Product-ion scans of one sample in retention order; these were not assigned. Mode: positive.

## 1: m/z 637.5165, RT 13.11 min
mz,intensity
637.515,89
635.418,12
634.537,17
603.903,7
466.299,7
365.135,11
357.238,7
354.247,43
353.242,51
341.204,7
338.111,16
337.104,58
327.196,11
326.205,20
325.197,100
321.131,9
309.318,7
309.281,8
301.174,9
274.995,7
265.275,7
257.067,6
228.035,7
226.955,24
219.063,8
216.160,7
179.105,8
165.124,7
163.108,9
158.960,17
151.107,20
137.126,7
134.098,7
134.067,8
118.090,9
93.064,7

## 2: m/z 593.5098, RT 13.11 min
mz,intensity
593.511,100
591.482,13
579.141,10
564.411,7
554.382,5
455.321,6
447.239,8
435.268,5
431.117,6
429.775,6
429.297,10
389.255,10
366.335,6
365.167,5
338.110,8
327.344,7
310.307,7
309.334,7
285.278,15
284.257,9
283.263,5
280.257,6
253.210,6
251.131,7
239.162,5
229.009,7
209.113,6
195.092,13
193.998,7
186.134,7
176.115,6
163.002,7
145.097,6
136.115,7
121.098,7
93.064,7

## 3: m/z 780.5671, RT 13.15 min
mz,intensity
778.596,14
777.620,21
774.563,15
738.509,18
737.505,37
679.460,60
621.420,41
563.374,17
554.376,16
506.344,16
505.327,37
496.333,20
467.816,22
447.293,45
439.286,16
389.246,31
367.264,13
351.231,14
337.235,19
331.243,14
331.204,14
309.221,20
291.212,33
273.213,15
255.158,18
244.169,14
233.171,81
226.954,20
215.155,32
186.120,37
175.130,100
159.131,13
157.118,37
117.086,91
115.071,38
99.075,37

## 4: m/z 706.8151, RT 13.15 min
mz,intensity
706.818,26
679.459,9
621.417,12
563.377,9
505.331,10
496.328,7
467.302,9
447.292,12
438.289,6
409.265,9
389.253,11
380.245,8
366.137,22
365.134,100
273.184,6
244.165,5
233.173,8
215.140,6
206.138,4
186.121,7
175.130,8
157.119,5

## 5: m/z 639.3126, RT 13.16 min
mz,intensity
637.802,5
637.515,11
623.176,6
622.656,5
367.144,5
366.144,5
365.135,17
365.075,6
353.241,38
352.787,6
349.792,6
338.112,16
337.102,76
331.225,4
327.339,5
326.206,15
325.197,100
325.153,5
311.197,7
309.275,10
300.896,5
291.234,5
269.133,4
262.240,5
250.145,5
242.204,6
233.019,4
227.950,5
226.951,21
224.146,7
216.922,7
185.129,5
184.039,6
179.111,7
126.094,7
77.031,4

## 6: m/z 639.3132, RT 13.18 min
mz,intensity
637.518,9
636.562,4
636.433,7
545.345,6
516.308,6
439.049,5
423.343,6
411.141,5
385.868,5
371.788,4
368.877,6
366.796,5
365.138,10
353.243,17
338.105,22
337.100,94
337.063,5
329.196,4
327.332,12
327.194,7
326.195,18
325.998,5
325.277,4
325.196,100
323.152,5
310.310,8
301.176,11
278.012,5
226.947,13
216.914,5
185.895,4
163.107,8
158.961,4
147.113,6
119.092,7
90.969,7

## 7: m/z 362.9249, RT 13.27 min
mz,intensity
361.165,7
333.155,7
269.300,9
240.124,5
226.114,5
212.848,5
198.095,5
173.059,7
164.070,7
163.075,36
160.111,7
158.959,6
105.031,100
90.970,6
77.036,9

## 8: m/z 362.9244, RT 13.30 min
mz,intensity
346.155,5
319.165,11
263.167,4
243.096,6
237.107,15
176.972,5
164.081,6
164.060,6
163.071,11
158.960,14
140.119,6
123.040,8
107.038,6
106.030,22
105.143,4
105.052,4
105.030,100
90.971,12
78.031,7

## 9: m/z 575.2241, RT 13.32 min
mz,intensity
366.133,7
365.133,58
338.108,17
337.103,100
262.111,7
261.107,37
243.098,5
233.072,7

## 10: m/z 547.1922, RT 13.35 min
mz,intensity
339.108,5
338.106,22
337.103,100
233.073,10

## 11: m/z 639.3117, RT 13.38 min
mz,intensity
460.814,4
456.887,6
444.720,4
424.843,4
355.121,5
339.118,4
338.108,21
337.104,79
334.922,4
334.883,4
327.201,5
326.199,18
325.196,100
324.867,5
323.177,5
311.246,4
280.892,4
271.975,5
220.927,5
214.915,4

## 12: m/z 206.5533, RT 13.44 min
mz,intensity
200.998,18
199.000,22
197.009,34
188.139,30
184.008,36
178.998,19
165.986,28
163.098,19
161.088,23
160.989,74
152.024,31
150.064,23
149.109,30
140.904,31
138.046,31
136.948,32
135.969,30
134.011,19
117.000,28
106.035,25
105.028,100
100.985,20
97.035,24
83.058,33
79.051,27

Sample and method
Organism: Homo sapiens
Mass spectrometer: maXis
Study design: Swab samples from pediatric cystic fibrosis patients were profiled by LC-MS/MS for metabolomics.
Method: maXis LC-MS/MS
Clinical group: pediatric cystic fibrosis
Dataset: Pediatric CF samples
Tags: Cystic fibrosis, pediatric
